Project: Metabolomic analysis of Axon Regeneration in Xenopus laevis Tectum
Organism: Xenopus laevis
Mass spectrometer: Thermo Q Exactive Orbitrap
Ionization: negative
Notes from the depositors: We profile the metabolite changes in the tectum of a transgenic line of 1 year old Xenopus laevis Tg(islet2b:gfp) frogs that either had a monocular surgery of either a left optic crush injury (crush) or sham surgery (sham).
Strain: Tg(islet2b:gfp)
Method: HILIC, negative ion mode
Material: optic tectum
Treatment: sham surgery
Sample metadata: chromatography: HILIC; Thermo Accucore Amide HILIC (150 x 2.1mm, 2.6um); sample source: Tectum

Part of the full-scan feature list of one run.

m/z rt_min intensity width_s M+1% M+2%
179.892 0.64 1.8e5 6 - -
167.836 0.64 1.7e5 7 - -
381.161 0.64 1.5e5 6 23 24
153.868 0.64 1.0e5 6 - -
135.894 0.64 1.0e5 6 - -
164.004 0.64 9.8e4 9 - -
142.928 0.64 9.3e4 6 - -
118.923 0.64 7.3e4 6 - -
259.817 0.64 7.1e4 6 - -
318.019 0.64 6.9e4 5 9 -
155.865 0.64 5.9e4 6 - -
181.889 0.64 5.7e4 6 - -
231.071 0.64 5.7e4 6 - -
307.990 0.64 5.6e4 6 - -
256.050 0.64 5.6e4 6 - -
172.084 0.64 5.2e4 5 - -
146.921 0.64 5.0e4 6 - -
138.005 0.64 4.8e4 6 - -
135.970 0.64 4.8e4 5 - -
437.688 0.64 4.7e4 6 - -
132.899 0.64 4.7e4 5 - -
236.087 0.64 4.7e4 6 - -
174.094 0.64 4.5e4 6 - -
172.091 0.64 4.1e4 15 - -
156.056 0.64 3.3e4 8 - -
197.803 0.64 3.3e4 6 - -
137.891 0.64 3.2e4 4 - -
469.713 0.64 3.1e4 6 - -
246.125 0.64 3.0e4 6 - -
212.911 0.64 2.5e4 5 - -
133.923 0.64 2.4e4 5 - -
201.122 0.64 2.4e4 6 - -
163.897 0.64 2.3e4 5 - -
187.107 0.64 2.3e4 12 - -
157.900 0.64 2.3e4 4 - -
180.892 0.64 2.2e4 5 - -
174.839 0.64 2.1e4 7 - -
471.710 0.64 1.9e4 9 - -
163.921 0.64 1.9e4 6 - -
172.842 0.64 1.8e4 6 - -
258.047 0.64 1.8e4 6 - -
253.827 0.64 1.8e4 9 - -
100.932 0.64 1.8e4 5 - -
321.103 0.64 1.7e4 6 - -
171.946 0.64 1.7e4 7 - -
117.918 0.64 1.6e4 4 - -
309.987 0.64 1.6e4 6 - -
100.925 0.64 1.5e4 5 - -
258.819 0.64 1.5e4 4 - -
172.093 0.64 1.4e4 10 - -
101.940 0.64 1.3e4 9 - -
423.208 0.64 1.3e4 9 - -
170.863 0.64 1.3e4 12 - -
465.719 0.64 1.2e4 6 - -
213.880 0.64 1.2e4 8 - -
277.131 0.64 1.1e4 6 - -
130.928 0.64 1.1e4 4 - -
119.946 0.64 1.1e4 9 - -
263.115 0.64 1.0e4 5 - -
265.851 0.64 1.0e4 5 - -
172.078 0.64 1.0e4 4 - -
174.088 0.64 9.4e3 8 - -
232.932 0.64 9.1e3 8 - -
329.132 0.64 9.1e3 7 - -
172.094 0.64 8.9e3 7 - -
203.937 0.64 8.8e3 5 - -
279.056 0.64 8.4e3 7 - -
220.100 0.64 8.0e3 6 - -
115.003 0.64 8.0e3 12 - -
210.071 0.64 7.5e3 6 - -
144.926 0.64 7.1e3 8 - -
172.148 0.64 7.1e3 13 - -
158.923 0.64 6.8e3 14 - -
309.067 0.64 6.6e3 13 - -
138.019 0.64 6.1e3 13 - -
158.072 0.64 5.8e3 15 - -
124.954 0.64 5.6e3 4 - -
183.920 0.64 5.6e3 10 - -
193.815 0.66 2.5e5 5 - -
164.835 0.66 5.8e4 5 - -
128.959 0.66 3.6e4 5 - -
112.987 0.66 7.2e3 9 - -
132.867 0.67 2.5e5 6 - -
134.864 0.67 1.6e5 7 - -
441.682 0.67 9.4e4 6 - -
439.685 0.67 8.7e4 6 - -
443.679 0.67 5.1e4 6 - -
172.084 0.67 3.2e4 5 - -
190.928 0.67 2.9e4 5 - -
180.899 0.67 2.4e4 4 - -
187.941 0.67 2.1e4 4 - -
195.806 0.67 2.0e4 6 - -
467.716 0.67 1.9e4 5 - -
445.676 0.67 1.8e4 6 - -
163.846 0.67 1.6e4 5 - -
161.849 0.67 1.5e4 5 - -
181.837 0.67 1.5e4 5 - -
179.840 0.67 1.4e4 5 - -
256.822 0.67 1.4e4 7 - -
172.092 0.67 1.3e4 19 - -
154.868 0.67 1.2e4 5 - -
142.896 0.67 1.2e4 7 - -
221.903 0.67 1.1e4 4 - -
189.931 0.67 1.0e4 6 - -
267.848 0.67 8.7e3 5 - -
104.953 0.67 8.5e3 14 - -
152.925 0.67 7.2e3 5 - -
264.009 0.67 6.7e3 3 - -
332.923 0.67 5.6e3 5 - -
219.845 0.67 5.5e3 7 - -
261.144 0.67 5.5e3 6 - -
82.971 0.69 1.4e5 4 - -
107.993 0.69 4.3e4 4 - -
248.961 0.69 2.2e4 7 - -
87.722 0.69 6.6e3 7 - -
186.103 0.71 8.1e4 5 - -
99.925 0.74 5.0e4 5 - -
160.841 0.76 2.9e5 10 - -
82.971 0.76 1.2e5 5 - -
298.943 0.76 4.6e4 16 - -
594.323 0.76 4.4e4 4 38 -
180.972 0.76 4.4e4 4 - -
105.959 0.76 4.2e4 5 - -
128.958 0.76 3.8e4 6 - -
145.923 0.76 3.7e4 3 - -
87.002 0.76 3.4e4 5 - -
135.970 0.76 2.8e4 9 - -
135.894 0.76 2.7e4 6 - -
506.708 0.76 2.2e4 6 - -
102.956 0.76 2.1e4 12 - -
504.711 0.76 1.8e4 6 - -
508.705 0.76 1.7e4 6 - -
148.952 0.76 1.6e4 5 - -
158.846 0.76 1.5e4 12 - -
186.001 0.76 1.5e4 4 - -
260.099 0.76 1.4e4 4 - -
181.837 0.76 1.3e4 5 - -
502.715 0.76 1.3e4 5 - -
498.280 0.76 1.3e4 5 - -
287.079 0.76 1.2e4 3 - -
316.948 0.76 1.1e4 5 - -
264.136 0.76 1.1e4 13 - -
94.924 0.76 9.3e3 6 - -
264.935 0.76 8.8e3 4 - -
489.278 0.76 8.5e3 6 - -
275.824 0.76 8.5e3 8 - -
118.013 0.76 7.4e3 5 - -
86.006 0.76 7.2e3 7 - -
118.930 0.76 6.3e3 4 - -
88.003 0.76 6.0e3 5 - -
132.867 0.78 2.3e5 13 - -
255.822 0.78 1.8e5 6 - -
257.819 0.78 1.6e5 6 - -
134.865 0.78 8.4e4 12 - -
164.835 0.78 7.8e4 5 - -
259.817 0.78 5.3e4 6 - -
137.008 0.78 4.2e4 3 - -
422.231 0.78 3.9e4 10 - -
195.805 0.78 3.5e4 5 - -
413.650 0.78 3.0e4 6 - -
411.653 0.78 2.6e4 6 - -
203.844 0.78 2.3e4 8 - -
199.809 0.78 2.2e4 8 - -
180.899 0.78 1.8e4 12 - -
163.846 0.78 1.8e4 8 - -
415.647 0.78 1.7e4 6 - -
157.862 0.78 1.5e4 8 - -
211.831 0.78 1.2e4 8 - -
179.840 0.78 1.2e4 5 - -
196.947 0.78 1.2e4 6 - -
92.927 0.78 1.1e4 6 - -
157.872 0.78 1.0e4 4 - -
506.727 0.78 9.8e3 5 - -
162.835 0.78 9.6e3 8 - -
264.009 0.78 8.8e3 5 - -
195.803 0.78 8.8e3 8 - -
409.656 0.78 8.1e3 7 - -
261.813 0.78 8.0e3 13 - -
417.644 0.78 7.0e3 9 - -
146.965 0.78 6.9e3 7 - -
87.719 0.78 6.5e3 12 - -
87.717 0.78 6.4e3 6 - -
195.837 0.78 6.0e3 12 - -
165.843 0.78 5.8e3 8 - -
116.003 0.78 5.6e3 10 - -
510.721 0.78 5.2e3 8 - -
169.833 0.81 1.3e5 9 - -
209.833 0.81 9.9e4 8 - -
200.805 0.81 9.5e4 20 - -
171.831 0.81 5.1e4 13 - -
136.891 0.81 4.1e4 12 - -
169.834 0.81 2.9e4 13 - -
199.800 0.81 2.7e4 10 - -
295.736 0.81 2.7e4 8 14 107
91.004 0.81 2.5e4 5 - -
199.810 0.81 2.2e4 4 - -
173.828 0.81 1.7e4 9 - -
161.849 0.81 1.7e4 8 - -
299.731 0.81 1.5e4 8 - -
337.794 0.81 6.6e3 17 - -
189.858 0.81 6.0e3 13 - -
167.836 0.83 1.6e5 9 - -
197.803 0.83 6.6e4 8 - -
171.830 0.83 3.2e4 8 - -
177.844 0.83 2.4e4 8 - -
221.903 0.83 2.1e4 6 - -
194.905 0.83 1.7e4 12 - -
187.861 0.83 1.5e4 7 - -
335.797 0.83 1.5e4 22 - -
249.942 0.83 1.2e4 5 - -
189.931 0.83 1.1e4 13 - -
164.839 0.83 1.1e4 4 - -
223.900 0.83 8.9e3 10 - -
159.859 0.83 8.5e3 5 - -
208.837 0.83 8.1e3 6 - -
225.897 0.83 7.4e3 8 - -
219.855 0.83 7.3e3 8 - -
216.854 0.83 7.2e3 8 - -
126.880 0.83 6.4e3 6 - -
166.834 0.83 6.2e3 8 - -
265.851 0.83 6.0e3 10 - -
182.896 0.83 5.1e3 13 - -
239.913 0.83 5.1e3 8 - -
333.800 0.87 1.5e4 17 - -
135.894 0.87 1.3e4 14 - -
298.157 0.87 6.7e3 7 - -
199.797 0.87 6.3e3 18 - -
171.870 0.87 5.3e3 12 - -
148.007 0.92 1.0e5 14 5 -
325.185 0.92 8.4e4 12 - -
92.006 0.92 7.7e4 4 - -
311.169 0.92 7.7e4 9 - -
144.923 0.92 6.2e4 4 - -
161.841 0.92 5.0e4 9 - -
265.148 0.92 4.4e4 12 11 -
339.200 0.92 4.0e4 10 - -
159.844 0.92 3.6e4 9 - -
137.008 0.92 3.6e4 3 - -
82.953 0.92 3.5e4 4 - -
297.153 0.92 3.4e4 9 - -
180.972 0.92 3.2e4 8 - -
158.846 0.92 2.6e4 19 - -
93.007 0.92 2.3e4 4 - -
170.870 0.92 1.8e4 14 - -
164.004 0.92 1.7e4 8 - -
245.947 0.92 1.7e4 3 - -
163.839 0.92 1.7e4 13 - -
267.953 0.92 1.7e4 4 - -
102.956 0.92 1.5e4 4 - -
215.868 0.92 1.3e4 13 - -
172.867 0.92 1.3e4 4 - -
217.865 0.92 1.2e4 4 - -
126.904 0.92 1.2e4 4 - -
182.996 0.92 1.1e4 4 - -
84.950 0.92 1.0e4 5 - -
232.932 0.92 9.6e3 10 - -
157.872 0.92 9.6e3 7 - -
211.018 0.92 7.6e3 13 - -
122.975 0.92 6.8e3 8 - -
160.007 0.92 5.7e3 16 - -
125.872 0.92 5.3e3 14 - -
195.806 0.94 3.7e4 12 - -
197.800 0.94 1.0e4 7 - -
308.849 0.94 8.5e3 5 - -
195.819 0.99 5.3e3 9 - -
116.927 1.04 1.7e5 5 - -
134.894 1.04 1.2e5 6 - -
134.865 1.04 1.1e5 3 - -
231.932 1.04 8.8e4 7 5 -
144.923 1.04 6.3e4 7 - -
197.803 1.04 5.9e4 17 - -
82.971 1.04 4.4e4 4 - -
195.806 1.04 4.2e4 12 - -
153.868 1.04 4.0e4 5 - -
332.091 1.04 3.7e4 7 14 29
161.842 1.04 3.6e4 6 - -
128.959 1.04 3.2e4 4 - -
135.970 1.04 2.8e4 9 - -
190.928 1.04 2.4e4 6 - -
170.870 1.04 2.3e4 6 - -
155.865 1.04 2.3e4 5 - -
221.903 1.04 2.2e4 6 - -
117.928 1.04 2.1e4 4 - -
215.868 1.04 1.5e4 5 - -
249.942 1.04 1.3e4 7 - -
107.993 1.04 1.2e4 5 - -
265.851 1.04 1.2e4 4 - -
232.932 1.04 1.1e4 8 - -
162.842 1.04 1.0e4 6 - -
169.873 1.04 9.9e3 7 - -
223.900 1.04 8.6e3 5 - -
217.865 1.04 8.1e3 7 - -
114.933 1.04 7.7e3 8 - -
171.870 1.04 5.1e3 6 - -
118.926 1.04 5.1e3 7 - -
139.001 1.06 3.1e4 7 - -
80.974 1.08 2.6e5 3 - -
82.971 1.08 9.1e4 4 - -
134.894 1.08 8.5e4 5 - -
84.950 1.08 1.5e4 5 - -
102.956 1.08 1.5e4 5 - -
197.734 1.08 7.8e3 9 - -
157.872 1.08 6.3e3 8 - -
287.747 1.08 6.1e3 17 - -
136.891 1.09 9.5e3 7 - -
195.838 1.11 9.6e3 7 - -
789.460 1.11 6.4e3 24 - -
195.737 1.11 5.8e3 17 - -
199.832 1.11 5.7e3 15 - -
411.653 1.11 5.1e3 14 - -
195.806 1.16 6.2e4 8 - -
187.860 1.16 1.7e4 9 - -
105.959 1.16 1.1e4 12 - -
132.867 1.18 2.3e5 4 - -
116.927 1.18 8.8e4 4 - -
139.001 1.18 6.2e4 7 - -
137.008 1.18 5.5e4 4 - -
128.959 1.18 4.7e4 6 - -
180.972 1.18 4.3e4 6 - -
199.800 1.18 3.6e4 19 - -
248.961 1.18 2.5e4 6 - -
135.970 1.18 2.3e4 4 - -
312.172 1.18 1.3e4 28 - -
249.942 1.18 1.3e4 7 - -
316.948 1.18 1.3e4 5 - -
441.682 1.18 1.2e4 6 - -
196.947 1.18 1.1e4 8 - -
195.782 1.18 8.9e3 15 - -
342.120 1.18 8.9e3 8 - -
195.839 1.18 8.5e3 5 - -
264.935 1.18 8.5e3 6 - -
216.822 1.18 7.4e3 6 - -
384.936 1.18 7.1e3 7 - -
506.708 1.18 7.0e3 7 - -
197.963 1.18 6.9e3 13 - -
179.840 1.18 6.8e3 7 - -
211.018 1.18 6.7e3 5 - -
443.679 1.18 6.2e3 16 - -
118.930 1.18 5.8e3 13 - -
258.047 1.18 5.7e3 10 - -
189.921 1.18 5.2e3 6 - -
181.839 1.18 5.0e3 16 - -
82.971 1.20 1.2e5 6 - -
218.817 1.20 1.0e5 7 - -
220.814 1.20 1.0e5 7 - -
107.993 1.20 5.5e4 5 - -
191.000 1.20 4.6e4 6 - -
82.953 1.20 4.5e4 5 - -
189.858 1.20 3.8e4 4 - -
171.831 1.20 3.2e4 5 - -
222.811 1.20 3.0e4 8 - -
170.870 1.20 1.9e4 6 - -
169.835 1.20 1.9e4 6 - -
102.956 1.20 1.8e4 6 - -
267.953 1.20 1.6e4 6 - -
157.862 1.20 1.5e4 6 - -
253.827 1.20 1.5e4 6 - -
84.950 1.20 1.3e4 7 - -
326.188 1.20 1.3e4 6 - -
172.091 1.20 1.2e4 8 - -
87.716 1.20 1.2e4 6 - -
258.819 1.20 1.2e4 6 - -
512.296 1.20 1.1e4 7 - -
265.851 1.20 1.0e4 6 - -
221.852 1.20 1.0e4 6 - -
488.075 1.20 9.1e3 6 - -
340.204 1.20 8.9e3 6 - -
186.002 1.20 8.0e3 5 - -
219.855 1.20 7.8e3 6 - -
159.869 1.20 7.7e3 6 - -
289.744 1.20 7.1e3 15 - -
228.846 1.20 6.9e3 5 - -
156.056 1.20 6.9e3 6 - -
438.244 1.20 6.8e3 6 - -
150.002 1.20 5.1e3 5 - -
257.819 1.22 2.5e5 6 - -
255.822 1.22 2.4e5 6 - -
134.864 1.22 1.6e5 7 - -
164.835 1.22 1.6e5 5 - -
209.834 1.22 1.6e5 6 3 9
158.990 1.22 1.3e5 4 - -
167.836 1.22 1.3e5 6 - -
148.007 1.22 8.6e4 6 - -
259.817 1.22 7.4e4 6 - -
144.923 1.22 6.3e4 6 - -
241.758 1.22 5.3e4 17 - -
199.800 1.22 5.1e4 5 - -
186.103 1.22 4.3e4 7 - -
243.755 1.22 3.4e4 18 - -
153.868 1.22 3.3e4 6 - -
239.760 1.22 3.2e4 29 - -
203.844 1.22 3.1e4 6 - -
190.928 1.22 3.0e4 5 - -
177.844 1.22 2.9e4 6 - -
179.842 1.22 2.8e4 5 - -
161.849 1.22 2.6e4 6 - -
115.920 1.22 2.2e4 6 - -
173.084 1.22 2.2e4 7 - -
171.830 1.22 2.1e4 5 - -
155.865 1.22 2.1e4 6 - -
